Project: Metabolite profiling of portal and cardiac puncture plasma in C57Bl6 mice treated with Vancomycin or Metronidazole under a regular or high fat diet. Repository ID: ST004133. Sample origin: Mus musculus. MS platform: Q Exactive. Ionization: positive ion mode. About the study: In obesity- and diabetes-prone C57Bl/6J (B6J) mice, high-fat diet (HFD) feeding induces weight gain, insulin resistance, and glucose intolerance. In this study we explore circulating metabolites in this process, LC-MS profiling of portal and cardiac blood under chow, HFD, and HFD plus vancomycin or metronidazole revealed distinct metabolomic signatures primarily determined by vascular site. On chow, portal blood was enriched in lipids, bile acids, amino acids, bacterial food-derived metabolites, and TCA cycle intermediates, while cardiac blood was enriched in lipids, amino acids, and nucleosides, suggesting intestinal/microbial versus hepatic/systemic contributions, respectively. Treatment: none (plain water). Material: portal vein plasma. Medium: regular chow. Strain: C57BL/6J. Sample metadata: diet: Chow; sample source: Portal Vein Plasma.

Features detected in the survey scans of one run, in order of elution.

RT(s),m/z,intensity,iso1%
104,571.380,4.7e5,-
104,411.234,4.5e5,-
104,630.613,3.4e5,60
104,411.196,3.2e5,-
104,597.266,3.0e5,-
104,636.623,2.7e5,-
104,113.059,2.4e5,-
104,655.270,2.2e5,-
104,560.229,2.2e5,-
104,527.306,2.1e5,-
104,646.608,2.1e5,-
104,483.292,1.9e5,-
104,299.219,1.1e6,-
104,403.266,8.9e5,-
104,385.255,8.0e5,19
104,217.142,7.2e5,-
104,388.157,4.2e5,-
104,592.402,3.7e5,-
104,302.230,3.2e5,-
104,620.592,2.9e5,53
104,211.108,2.9e5,-
104,288.215,2.8e5,-
104,157.049,2.5e5,-
104,325.235,2.1e5,-
105,256.189,1.9e6,-
105,371.204,7.5e5,-
105,425.250,6.2e5,-
105,462.275,5.0e5,-
105,238.179,4.4e5,-
105,512.288,3.8e5,-
105,279.111,3.4e5,-
105,273.215,3.2e5,-
105,392.225,2.3e6,22
105,267.170,1.8e6,15
105,420.293,1.3e6,23
105,430.240,1.1e6,-
105,578.386,1.1e6,39
105,425.212,4.4e5,-
105,265.102,3.3e5,-
105,375.199,1.4e6,15
105,371.276,1.3e6,-
105,246.168,9.4e5,-
105,622.608,7.9e5,45
105,205.142,4.7e5,-
105,157.121,3.9e5,-
105,203.090,3.0e5,-
105,269.209,2.8e5,-
105,385.292,2.4e5,-
105,357.188,2.3e5,-
105,230.174,2.3e5,-
105,170.117,2.0e5,-
105,300.214,1.9e5,-
106,346.220,1.7e6,20
106,406.277,1.5e6,25
106,483.253,1.4e6,-
106,389.287,1.2e6,27
106,389.250,9.6e5,-
106,156.137,8.6e5,-
106,178.085,3.9e5,-
106,265.178,3.1e5,-
106,267.194,2.8e5,-
106,287.220,2.5e5,-
106,243.194,2.0e5,-
106,315.132,2.0e5,-
106,87.044,1.9e5,-
106,399.198,1.8e5,-
106,292.152,1.8e5,-
106,432.189,2.2e6,31
106,371.240,1.2e6,-
106,327.214,8.3e5,16
106,364.230,7.9e5,-
106,392.261,7.6e5,25
106,375.235,7.0e5,-
106,490.298,5.3e5,-
106,253.178,4.3e5,-
106,129.090,4.3e5,-
106,306.225,3.9e5,-
106,448.184,3.4e5,-
106,657.250,3.2e5,-
106,631.235,2.7e5,-
106,195.137,2.6e5,-
106,286.199,2.6e5,-
106,123.116,2.3e5,-
106,386.250,1.8e5,-
106,447.256,2.2e6,20
106,232.153,1.9e6,-
106,375.271,1.2e6,23
106,297.203,6.4e5,-
106,203.127,5.8e5,-
106,139.111,5.4e5,-
106,431.245,3.1e5,-
106,309.203,2.6e5,-
106,339.214,2.4e5,-
106,356.204,2.1e5,-
106,218.137,2.2e6,12
106,315.178,1.4e6,16
106,378.209,1.4e6,18
106,358.219,1.3e6,24
106,357.261,1.2e6,29
106,325.197,5.1e5,-
106,242.173,4.7e5,-
106,210.148,4.5e5,-
106,293.172,2.9e5,-
106,124.111,2.8e5,-
107,332.204,1.9e6,25
107,276.215,1.6e6,14
107,469.238,1.4e6,25
107,304.173,1.2e6,-
107,357.224,9.0e5,-
107,273.204,7.9e5,27
107,185.116,7.4e5,-
107,272.184,5.8e5,-
107,268.152,4.8e5,-
107,347.204,4.5e5,-
107,152.106,2.9e5,-
107,101.059,2.6e5,-
107,330.224,2.4e5,-
107,196.132,2.3e5,-
107,215.163,2.2e5,-
107,390.209,2.0e6,23
107,417.282,1.7e6,-
107,119.085,1.5e6,-
107,350.214,1.2e6,26
107,228.158,8.6e5,-
107,221.152,8.3e5,-
107,378.245,7.9e5,-
107,311.182,7.1e5,-
107,109.101,6.8e5,-
107,364.194,6.5e5,-
107,295.188,5.4e5,-
107,423.211,5.1e5,-
107,333.188,4.9e5,-
107,402.208,4.4e5,-
107,185.127,4.2e5,-
107,347.167,3.5e5,-
107,329.147,3.4e5,-
107,407.316,3.4e5,-
107,255.194,3.2e5,-
107,508.205,3.0e5,-
107,115.075,2.9e5,-
107,262.036,2.8e5,-
107,307.188,2.7e5,-
107,438.215,2.7e5,-
107,223.095,1.9e5,-
107,239.162,2.9e6,-
107,313.198,1.9e6,-
107,641.255,1.5e6,34
107,376.193,1.4e6,-
107,318.189,1.2e6,-
107,97.101,8.1e5,-
107,344.204,8.0e5,-
107,173.116,5.7e5,-
107,341.230,5.4e5,-
107,207.137,4.7e5,-
107,416.224,4.7e5,-
107,373.219,3.9e5,-
107,336.199,3.7e5,-
107,387.235,3.6e5,-
107,284.184,3.3e5,-
107,263.162,3.0e5,-
107,155.106,1.7e6,-
107,399.248,1.6e6,27
107,269.127,1.1e6,-
107,301.162,8.3e5,-
107,274.199,7.7e5,-
107,538.516,5.9e5,45
107,441.245,3.9e5,-
107,395.165,3.5e5,-
107,283.172,3.1e5,-
108,256.153,1.8e6,24
108,406.313,1.5e6,-
108,329.193,1.3e6,19
108,281.172,8.6e5,-
108,508.309,8.0e5,-
108,473.271,6.4e5,-
108,359.240,5.8e5,-
108,409.180,5.5e5,-
108,313.139,5.5e5,-
108,143.106,5.1e5,-
108,462.266,4.8e5,-
108,362.178,4.6e5,-
108,83.085,4.5e5,-
108,370.105,4.4e5,-
108,390.245,4.3e5,-
108,249.147,4.2e5,-
108,311.219,4.2e5,-
108,226.106,3.9e5,-
108,181.121,3.3e5,-
108,298.199,3.2e5,-
108,350.178,2.4e5,-
108,387.199,2.4e6,24
108,135.079,1.9e6,-
108,197.116,1.7e6,24
108,299.183,1.6e6,17
108,455.222,1.2e6,37
108,320.240,1.2e6,-
108,237.110,1.0e6,-
108,419.224,1.0e6,24
108,441.207,9.9e5,23
108,476.282,7.9e5,-
108,423.196,6.3e5,-
108,240.166,5.6e5,-
108,107.085,5.4e5,-
108,216.158,5.2e5,-
108,221.116,4.5e5,-
108,290.157,4.2e5,-
108,453.164,4.0e5,-
108,256.174,3.9e5,-
108,279.157,3.9e5,-
108,235.131,3.6e5,-
108,133.100,3.5e5,-
108,491.281,3.4e5,-
108,240.130,2.9e5,-
108,513.264,2.3e5,-
108,422.235,2.1e6,-
108,225.147,1.3e6,16
108,287.147,7.3e5,-
108,222.057,6.2e5,-
108,330.188,6.1e5,-
108,322.183,5.5e5,-
108,251.126,4.6e5,-
108,480.209,4.0e5,-
108,438.194,3.4e5,-
108,258.132,2.9e5,-
108,278.194,1.3e6,-
108,254.137,1.1e6,-
108,175.095,6.1e5,-
108,427.191,5.4e5,-
108,219.100,3.3e5,-
108,214.142,2.9e5,-
108,111.080,2.4e5,-
108,377.197,2.4e5,-
109,223.131,1.5e6,-
109,227.163,1.0e6,-
109,285.092,8.9e5,-
109,283.150,8.9e5,-
109,295.115,7.5e5,-
109,397.198,5.4e5,-
109,131.533,5.0e5,-
109,611.244,4.7e5,-
109,262.199,4.1e5,-
109,282.131,3.3e5,-
109,362.214,3.0e5,-
109,133.064,2.7e5,-
109,460.266,1.9e6,-
109,245.173,1.6e6,-
109,309.165,9.1e5,-
109,267.157,8.5e5,-
109,369.222,7.1e5,-
109,240.121,4.2e5,-
109,146.059,3.8e5,-
109,369.187,2.4e5,-
109,299.170,2.4e5,-
109,391.193,2.4e5,-
109,272.147,2.1e5,-
109,157.085,1.4e6,-
109,260.184,1.3e6,11
109,437.190,1.1e6,-
109,198.184,8.0e5,-
109,270.168,7.9e5,-
109,448.251,4.3e5,-
109,359.203,3.9e5,-
109,111.020,3.8e5,-
109,376.230,3.4e5,-
109,348.199,3.2e5,-
109,388.193,3.0e5,-
109,73.544,2.6e5,-
109,246.132,2.2e5,-
110,284.293,3.4e5,-
110,302.193,3.3e5,-
110,359.223,3.0e5,-
110,316.173,3.0e5,-
110,136.021,2.4e6,-
110,244.189,2.4e6,15
110,211.132,1.2e6,-
110,209.152,6.8e5,-
110,208.168,6.2e5,-
110,193.121,5.6e5,-
110,108.080,4.1e5,-
110,265.182,3.6e5,-
110,143.069,3.4e5,-
110,302.157,3.1e5,-
110,209.176,2.8e5,-
110,461.271,2.7e6,17
110,269.135,2.2e6,13
110,378.282,2.0e6,25
110,408.220,1.3e6,-
110,387.190,1.3e6,-
110,286.163,1.0e6,-
110,331.209,7.7e5,-
110,423.239,5.9e5,-
110,445.240,5.7e5,-
110,191.142,3.2e5,-
110,547.344,3.0e5,-
110,78.802,2.7e5,-
110,413.175,2.7e5,-
110,564.370,2.7e5,-
110,433.261,2.0e5,-
110,248.184,6.5e5,-
110,81.069,6.4e5,-
110,480.277,5.9e5,-
110,73.264,4.7e5,-
110,202.143,4.4e5,-
110,282.168,3.9e5,-
110,299.146,2.3e5,-
111,373.183,1.3e6,21
111,293.133,7.2e5,-
111,529.334,5.2e5,-
111,494.189,4.8e5,-
111,231.157,1.6e6,-
111,359.167,7.2e5,-
111,314.202,4.0e5,-
111,420.220,3.9e5,-
111,231.147,3.0e5,-
111,311.123,5.6e5,-
111,243.058,3.2e5,-
111,283.188,2.5e6,21
111,179.106,7.7e5,-
111,323.180,7.6e5,-
111,151.111,6.4e5,-
111,394.204,6.2e5,-
111,364.266,5.7e5,-
111,207.100,3.4e5,-
111,231.148,3.1e5,-
111,111.080,3.1e5,-
111,377.177,2.0e5,-
112,153.090,2.7e6,11
112,478.194,2.0e6,31
112,81.069,8.3e5,-
112,325.115,7.6e5,-
112,378.354,5.7e5,-
112,228.121,5.7e5,-
112,346.256,5.4e5,-
112,157.121,4.5e5,-
112,345.188,3.2e5,-
112,429.281,3.1e5,-
112,376.230,2.5e5,-
112,341.191,1.8e6,19
112,192.137,9.4e5,-
112,243.194,7.9e5,-
112,266.005,6.4e5,-
112,310.059,5.9e5,-
112,127.075,5.7e5,-
112,211.095,5.5e5,-
112,317.193,5.1e5,-
112,129.054,4.4e5,-
112,442.203,4.4e5,-
112,380.188,4.1e5,-
112,282.277,3.8e5,-
112,237.991,3.0e5,-
112,374.140,2.5e6,16
112,242.137,1.8e6,-
112,239.126,1.5e6,-
112,250.163,6.5e5,-
112,625.260,5.3e5,50
112,109.064,4.7e5,-
112,111.043,4.5e5,-
112,345.152,4.0e5,-
112,356.129,3.4e5,-
112,147.064,3.1e5,-
112,101.059,2.9e5,-
113,137.059,2.4e6,11
113,141.054,2.2e6,-
113,304.209,2.0e6,18
113,279.017,1.2e6,-
113,364.339,9.5e5,28
113,501.303,7.6e5,15
113,214.106,7.2e5,-
113,492.210,6.7e5,-
113,309.165,6.2e5,-
113,255.120,5.1e5,-
113,205.121,3.4e5,-
113,400.156,2.8e5,-
113,244.153,2.4e6,-
113,183.101,1.1e6,-
113,163.074,7.6e5,-
113,347.313,4.7e5,-
113,333.297,3.9e5,-
113,212.090,3.8e5,-
113,70.010,3.4e5,-
113,432.257,3.3e5,-
113,85.027,3.0e5,-
113,145.049,3.0e5,-
113,351.327,2.2e5,-
113,217.142,2.2e5,-
113,137.095,1.0e6,-
113,190.106,8.6e5,-
113,181.085,6.3e5,-
113,251.162,5.8e5,-
113,282.028,4.3e5,-
113,536.340,3.4e5,-
113,71.794,3.2e5,-
113,115.038,2.9e5,-
113,192.046,2.8e5,-
113,427.229,2.8e5,-
113,221.077,2.4e5,-
113,541.295,2.4e5,-
113,248.148,2.2e6,9
113,95.085,1.2e6,-
113,100.075,6.2e5,-
